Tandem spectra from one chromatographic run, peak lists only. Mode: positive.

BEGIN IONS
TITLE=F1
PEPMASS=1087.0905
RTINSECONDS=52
120.0804 5
166.0857 19
167.0920 5
188.0707 5
289.0261 6
412.2205 5
440.1857 5
921.8969 4
922.0106 100
922.1987 3
923.0115 25
924.0164 4
END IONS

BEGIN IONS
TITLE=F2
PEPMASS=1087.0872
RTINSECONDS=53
120.0792 9
166.0865 27
166.1195 10
167.0869 8
167.1228 6
231.0894 4
453.2042 6
512.2152 7
922.0092 100
923.0176 27
924.0065 4
END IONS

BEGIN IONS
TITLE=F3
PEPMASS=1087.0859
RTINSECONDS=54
166.0863 19
188.0636 6
489.1793 5
504.1131 5
624.2848 4
627.5170 5
885.7991 5
922.0074 100
923.0096 28
924.0068 6
END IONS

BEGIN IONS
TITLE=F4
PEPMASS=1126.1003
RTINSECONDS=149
138.0125 12
144.0845 12
146.0680 11
151.1975 9
159.0882 9
164.8002 10
188.0705 75
189.0757 16
203.0572 28
204.0580 10
205.0582 8
205.0967 100
206.0988 24
231.1913 9
301.1175 8
360.1256 9
409.2033 10
440.1234 8
472.2344 10
529.2355 9
529.3132 8
556.6085 12
557.1949 10
566.2173 9
800.2297 11
845.1686 8
852.8841 9
880.4830 11
902.3302 11
921.9969 11
922.0376 29
923.0068 10
944.0155 10
945.8678 9
977.0942 8
1059.0343 8
END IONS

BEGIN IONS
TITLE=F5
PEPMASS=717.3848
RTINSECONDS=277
60.0419 11
158.0943 13
200.1391 11
215.1367 12
227.1009 20
229.1564 14
230.1145 25
245.1136 100
245.1515 11
246.1146 15
246.1771 11
247.1168 11
344.1798 22
360.1908 26
390.2246 14
409.2108 30
440.2622 13
442.2989 12
452.7577 11
455.2746 16
496.3078 12
508.2800 41
509.2799 18
528.2983 14
583.3289 52
583.3866 14
584.3215 23
584.3832 15
607.3407 22
607.3851 15
607.4329 11
608.3486 14
673.3477 11
677.3256 11
682.3947 11
694.3282 11
END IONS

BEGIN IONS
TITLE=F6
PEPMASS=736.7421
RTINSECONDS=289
118.0827 17
200.1388 100
201.1310 17
227.0988 24
228.1344 47
229.1208 14
229.1333 15
229.1556 33
326.1722 26
340.6839 14
344.1810 91
345.1856 30
347.1779 13
368.2085 16
405.7121 13
444.2618 12
455.2588 18
456.2646 13
464.2529 18
467.2726 26
472.2361 13
473.2413 16
474.7371 18
475.2400 24
475.7603 20
481.7688 20
516.8025 18
537.3029 13
555.3193 13
581.4315 15
583.3210 42
630.3626 18
630.8719 13
631.8624 18
637.8981 12
638.3441 12
END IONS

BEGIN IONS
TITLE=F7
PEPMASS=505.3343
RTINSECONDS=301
102.0558 16
114.0933 14
116.0693 26
130.1069 14
138.1432 14
140.0752 19
169.1349 14
173.1278 14
175.0893 32
186.1303 18
197.1262 16
216.8048 14
217.1415 19
227.1039 33
231.1223 17
234.1538 15
236.2330 15
253.1215 14
284.2101 14
287.1795 13
312.9355 15
329.9817 15
338.6980 14
355.7476 14
365.6923 17
376.1981 26
404.7276 15
411.2475 15
413.2667 16
414.2644 13
415.2695 24
421.2214 19
439.7271 19
461.2398 22
498.7715 13
505.3356 100
END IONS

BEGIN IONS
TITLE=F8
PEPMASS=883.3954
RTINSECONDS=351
129.1044 14
133.0622 12
151.0093 11
169.0249 14
187.9546 19
221.8953 15
230.9162 11
262.7310 12
273.2451 11
297.1222 12
314.9891 18
316.1934 13
323.1347 11
337.0282 11
339.8625 13
358.1363 10
359.9406 13
383.1627 14
397.2043 12
424.0741 11
451.2994 11
451.9711 10
453.1900 100
453.5065 17
454.1883 86
454.2245 33
455.1914 14
456.1860 13
513.0347 12
579.5251 15
618.7834 11
619.9412 11
642.3190 10
733.9926 16
771.0008 11
818.4401 14
END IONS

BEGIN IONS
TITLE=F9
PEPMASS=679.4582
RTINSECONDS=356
120.0814 11
130.0865 9
130.9961 8
151.0191 10
166.1581 9
176.9229 13
225.1080 8
244.1321 9
250.9125 8
298.1477 9
306.9510 12
309.1212 10
345.0606 9
350.8752 13
350.9906 7
373.9613 8
405.9484 9
419.7133 13
437.1924 8
442.9597 9
466.3860 12
471.2542 7
484.1364 9
499.3489 10
500.1089 9
503.2435 8
508.9679 9
516.9099 8
525.8930 11
528.1566 9
531.2632 9
533.5705 9
537.2089 11
571.2329 9
638.7520 10
679.4571 100
END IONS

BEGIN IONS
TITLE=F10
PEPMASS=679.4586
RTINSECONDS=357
140.0704 10
143.9292 8
151.0019 8
158.0467 9
166.9815 12
169.0222 10
185.0767 10
191.0715 7
195.1239 7
229.9565 7
230.1585 7
309.1594 10
335.9340 7
337.9081 9
350.0524 6
388.1595 8
404.7554 7
413.1250 8
425.1061 6
437.1794 7
441.6800 13
447.0018 7
447.2708 8
450.8009 7
477.1020 8
501.9106 7
514.0255 9
529.0612 8
535.0543 6
540.8870 7
577.0915 7
586.3691 8
602.2842 6
652.4802 9
676.5026 9
679.4642 100
END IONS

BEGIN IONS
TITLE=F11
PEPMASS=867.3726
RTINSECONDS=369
437.1942 9
453.1681 100
454.1698 37
455.1711 10
456.1659 4
END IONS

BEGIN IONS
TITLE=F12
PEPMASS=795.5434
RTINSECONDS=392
154.1228 11
192.9779 8
216.9483 9
233.1753 9
241.0328 11
248.0645 9
273.1071 10
301.2174 9
324.0610 9
332.9713 11
350.1196 12
415.0833 11
419.0415 11
435.9793 9
441.0663 12
459.1205 10
481.1491 8
496.0670 8
536.9048 8
544.3419 12
552.0449 12
557.0211 9
568.7886 10
573.0017 12
589.0491 11
602.2700 9
633.1272 15
638.3350 8
647.9793 10
660.2628 10
665.1859 8
687.0504 11
722.7261 10
752.9857 9
793.5240 9
795.5438 100
END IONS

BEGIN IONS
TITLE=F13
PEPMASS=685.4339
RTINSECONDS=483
107.9669 9
108.9482 6
123.1152 8
184.0720 9
190.9974 9
211.1287 6
222.8794 6
237.2177 9
243.1390 10
247.9642 8
248.2429 7
260.1690 10
265.0009 11
339.2396 9
339.2982 9
357.1662 8
379.1844 6
389.4296 10
393.2441 9
458.9626 8
464.9057 6
468.7241 6
476.9675 10
496.2616 8
545.4413 7
554.9771 7
571.4995 8
589.4155 14
589.5072 8
601.1480 10
651.4398 8
660.4156 7
664.2579 7
664.4372 6
665.4420 6
685.4324 100
END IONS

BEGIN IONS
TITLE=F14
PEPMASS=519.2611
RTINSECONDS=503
80.9458 12
105.0743 9
134.9980 6
140.9075 9
176.0675 12
187.0866 8
234.0477 8
243.8840 14
244.1356 7
245.1461 8
246.9453 6
249.2154 12
252.1456 10
253.0556 9
277.2164 11
307.1050 11
339.1342 9
363.1765 23
364.1720 11
365.1609 10
374.2388 8
377.7427 8
379.3323 8
419.2376 11
442.2954 7
457.4232 9
471.2894 8
474.8955 9
476.2915 9
477.1553 12
477.3507 11
491.2579 6
513.1661 6
516.4046 8
517.3643 7
519.2589 100
END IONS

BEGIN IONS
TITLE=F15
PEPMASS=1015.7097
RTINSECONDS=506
184.0802 2
196.1946 3
351.2849 2
353.2213 2
353.2648 5
354.2644 3
669.4483 2
685.4342 100
685.5274 3
686.3315 2
686.4376 37
686.5512 5
687.2380 2
687.4402 11
688.2286 2
END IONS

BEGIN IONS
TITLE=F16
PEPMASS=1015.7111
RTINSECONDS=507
322.8313 2
349.2635 2
350.8307 2
353.2721 4
353.8569 5
357.7454 3
465.3522 3
475.3110 3
536.2375 3
538.8416 4
654.5139 3
663.6287 3
669.7985 2
678.0918 2
678.2057 3
679.4182 2
683.8656 2
684.9005 2
685.0817 3
685.2960 3
685.4334 100
685.5746 4
685.6759 3
686.4399 57
686.5203 3
687.3518 3
687.4362 18
687.7701 3
688.4399 5
688.8132 2
689.4185 3
689.9791 3
690.8286 2
701.4023 3
726.4487 3
1013.3540 2
END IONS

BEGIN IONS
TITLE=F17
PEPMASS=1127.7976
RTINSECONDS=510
84.0767 4
154.1375 3
184.7929 5
256.8417 3
311.0218 3
353.2748 4
364.1959 3
374.3110 4
398.4570 4
421.7599 3
423.1614 3
444.7309 3
449.1900 3
464.3187 3
464.8371 3
465.3001 3
465.3547 100
465.7665 3
466.3568 29
467.3564 4
468.3648 3
468.4343 11
469.3483 4
469.4439 6
527.2064 3
604.3887 3
608.3195 3
657.8995 3
664.4628 3
670.1526 3
685.4330 6
685.5397 3
794.5038 3
801.2645 3
899.8828 3
997.5186 3
END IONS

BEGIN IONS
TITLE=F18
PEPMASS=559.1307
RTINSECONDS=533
133.0871 11
161.8205 17
177.1135 10
203.0790 13
216.9226 12
223.0698 16
225.0456 14
235.1529 12
242.2900 15
249.1368 11
271.1857 12
283.0488 10
283.2562 12
295.2680 15
346.7877 12
348.7971 12
349.8895 10
356.0605 12
357.0704 21
357.1368 12
371.2411 10
399.2240 11
402.6871 10
425.2176 11
429.1167 11
432.2190 13
447.1456 13
471.0432 11
475.2203 10
515.0320 10
519.2543 11
531.3509 10
541.5540 11
557.3221 11
557.3530 9
559.1343 100
END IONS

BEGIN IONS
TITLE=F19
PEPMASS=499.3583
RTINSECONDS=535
133.0945 9
135.0002 6
158.0370 6
161.0148 10
162.0431 6
162.9046 8
169.1208 10
182.8903 7
217.2415 7
221.1115 13
229.0745 11
242.8575 7
244.8535 11
250.2677 12
252.8816 5
263.1472 10
278.1637 12
284.2642 9
288.2363 8
311.2959 12
324.8062 8
335.2319 6
343.1399 6
357.2157 12
381.1774 8
387.1075 7
396.1675 9
410.2057 9
442.2242 9
443.2322 12
454.2187 7
456.2843 7
496.3332 8
497.3437 5
497.4413 9
499.3604 100
END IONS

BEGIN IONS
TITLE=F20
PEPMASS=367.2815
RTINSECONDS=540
156.0663 53
171.0339 93
184.8985 27
208.0094 66
221.0197 38
296.1569 38
311.7939 35
321.2865 32
324.3249 100
325.3256 31
339.3828 64
347.0763 31
349.2091 43
365.2593 59
367.2785 77
END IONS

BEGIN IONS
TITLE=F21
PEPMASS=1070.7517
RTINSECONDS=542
166.0814 11
176.0621 14
180.0996 13
221.1763 40
222.1772 12
236.1621 13
248.1525 12
250.1387 11
250.1749 25
265.9504 12
266.1709 16
393.2132 11
405.3356 18
406.3300 34
407.2034 10
407.3309 34
408.3072 11
409.3246 10
409.7990 12
411.3080 39
411.8862 11
412.3159 11
480.1951 14
488.7713 12
522.2982 15
544.4166 12
620.2537 11
663.0657 11
685.4357 100
686.4340 41
686.4846 17
687.4438 16
703.9583 11
777.0245 13
988.4370 27
996.7983 12
END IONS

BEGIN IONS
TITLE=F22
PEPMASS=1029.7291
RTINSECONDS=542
141.9639 16
222.8797 15
282.1431 10
285.1194 10
289.9702 13
346.8913 11
360.1786 10
361.2924 13
362.9797 11
365.1338 16
365.2441 10
366.1453 12
367.1860 14
367.2825 100
367.3294 18
368.2842 35
369.3036 12
369.3908 11
392.2520 12
467.0263 11
531.2775 12
559.6992 10
573.5164 10
577.1020 11
594.5627 11
599.4540 16
640.4167 11
646.4324 19
685.3378 12
685.4324 50
686.4408 24
687.4344 19
687.4703 15
701.4131 12
705.4518 10
1025.6779 11
END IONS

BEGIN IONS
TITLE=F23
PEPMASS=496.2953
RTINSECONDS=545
109.1019 10
115.9632 12
135.1179 9
147.1164 14
163.1050 6
163.9006 8
207.1214 8
217.0889 7
236.0925 5
236.1231 13
240.2002 12
242.1761 10
246.0929 12
249.1115 12
263.7406 9
270.8124 11
285.3173 8
288.2731 6
324.1648 7
347.8284 8
355.1518 9
359.1680 7
368.1905 9
398.0210 7
420.2511 8
423.2968 7
439.3439 11
441.2380 9
459.1802 7
464.7604 5
465.3048 7
488.9467 7
492.3373 8
494.5717 6
496.2963 100
END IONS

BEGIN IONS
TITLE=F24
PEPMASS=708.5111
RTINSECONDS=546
95.0898 12
151.1510 14
184.8821 13
190.0864 13
205.0723 14
237.2178 16
239.2368 19
240.2402 16
267.0827 17
401.1243 16
439.1968 15
451.4091 14
461.4362 15
463.0347 13
472.3681 15
477.8581 12
489.0564 13
495.2644 89
496.2744 39
499.1090 13
537.4807 13
551.3275 92
552.3373 37
606.6246 15
607.2410 18
607.3889 100
607.4826 21
607.7708 15
608.3934 36
608.5219 14
609.4041 20
630.3590 15
663.4515 94
663.5905 23
664.4601 36
665.4488 32
END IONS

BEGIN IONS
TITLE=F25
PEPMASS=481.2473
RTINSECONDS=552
118.9405 9
144.9544 6
188.9918 8
231.1279 7
266.1415 11
275.0905 8
281.1087 10
293.0825 6
309.3170 6
339.3241 8
353.2289 8
358.0876 4
365.1871 6
367.1995 5
371.2140 5
381.2857 5
381.3633 9
394.7993 5
405.2131 14
425.1919 6
426.2057 6
428.2396 7
428.2725 5
430.2041 5
454.8921 7
476.2605 5
479.3348 10
479.4110 7
481.2453 100
END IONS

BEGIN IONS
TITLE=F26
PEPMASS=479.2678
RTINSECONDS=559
95.0907 10
126.1268 8
149.0202 9
157.0788 11
171.9921 6
184.8905 9
232.7447 8
267.1155 10
273.1797 8
289.1110 8
302.8657 8
308.0355 5
320.8201 8
328.9249 7
350.7415 11
354.3770 10
365.2329 8
392.3071 8
407.8696 7
436.2828 6
438.3156 6
443.3158 5
444.2497 5
461.2105 8
465.3009 9
465.4038 6
476.3737 7
476.4431 6
476.5038 9
477.2331 8
477.4038 9
479.2670 100
END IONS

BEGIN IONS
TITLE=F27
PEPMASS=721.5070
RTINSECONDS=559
117.0726 6
117.1006 6
128.1553 6
162.9985 7
233.1685 6
239.2340 5
258.0031 5
265.2578 7
287.2010 6
296.8999 7
308.2937 5
324.8133 7
329.0691 6
342.7643 6
342.8342 6
343.1287 5
385.2283 6
460.9458 5
495.2656 21
496.2639 5
503.5651 6
533.3323 6
551.3297 17
552.3291 14
553.3324 7
577.5073 6
578.5247 9
593.9667 6
607.3918 32
608.3987 12
609.3969 11
663.4661 8
664.4568 18
685.4370 100
685.5339 11
686.4400 14
END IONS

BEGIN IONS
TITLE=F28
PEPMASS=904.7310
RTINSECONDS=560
56.9618 9
145.8750 9
175.0322 18
203.1158 7
206.0220 9
239.1233 7
241.1349 7
242.2841 100
242.9317 8
243.1611 7
244.2908 7
259.9771 6
268.9902 8
284.3177 7
298.0142 7
299.0583 12
311.0048 7
371.1798 7
429.2484 6
439.2567 7
458.1588 7
479.2764 7
520.6731 7
543.1928 7
551.3267 10
607.3943 16
609.4243 7
651.4155 8
656.3107 7
663.4539 14
665.3302 10
665.4533 7
732.4539 7
814.6918 9
901.8174 11
902.0801 7
END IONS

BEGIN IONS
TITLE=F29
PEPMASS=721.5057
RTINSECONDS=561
117.0898 4
151.1071 5
164.0075 4
176.0684 5
241.1069 5
310.3879 5
315.1516 5
338.7824 5
365.1795 5
398.1837 5
495.2740 13
495.3282 6
496.2639 5
497.2989 5
507.1041 4
551.3312 22
552.3235 8
553.3398 6
565.1630 4
578.3345 4
580.5361 4
584.4075 5
607.3879 33
608.3880 21
608.4398 5
659.9260 4
663.4469 12
664.4534 10
665.4515 6
683.6939 5
684.0657 5
685.4338 100
686.4338 16
701.5707 4
703.3990 5
718.4521 5
END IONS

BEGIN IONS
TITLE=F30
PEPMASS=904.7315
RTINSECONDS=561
53.9451 11
90.0448 14
157.1210 16
224.1784 14
227.8094 13
237.1078 13
239.1754 11
241.1780 19
242.2164 15
242.2834 100
242.9223 11
243.2872 33
244.0576 11
244.2875 20
261.1835 13
414.4033 10
429.0916 13
474.3017 10
489.1930 12
503.1188 12
546.6683 10
554.4158 11
557.9085 11
577.3357 10
606.8159 14
607.3901 16
609.3748 14
619.5308 12
661.1002 10
663.4545 12
664.4644 14
685.4512 10
688.4479 10
762.4966 12
900.5637 11
904.7449 20
END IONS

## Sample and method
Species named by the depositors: Homo sapiens
Mass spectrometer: maXis
Preparation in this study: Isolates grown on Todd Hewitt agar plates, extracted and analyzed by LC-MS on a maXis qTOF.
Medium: Todd Hewitt agar
Material: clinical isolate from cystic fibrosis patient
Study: CF Strains Todd Hewitt Agar
Keywords: Cystic fibrosis, bacterial isolates
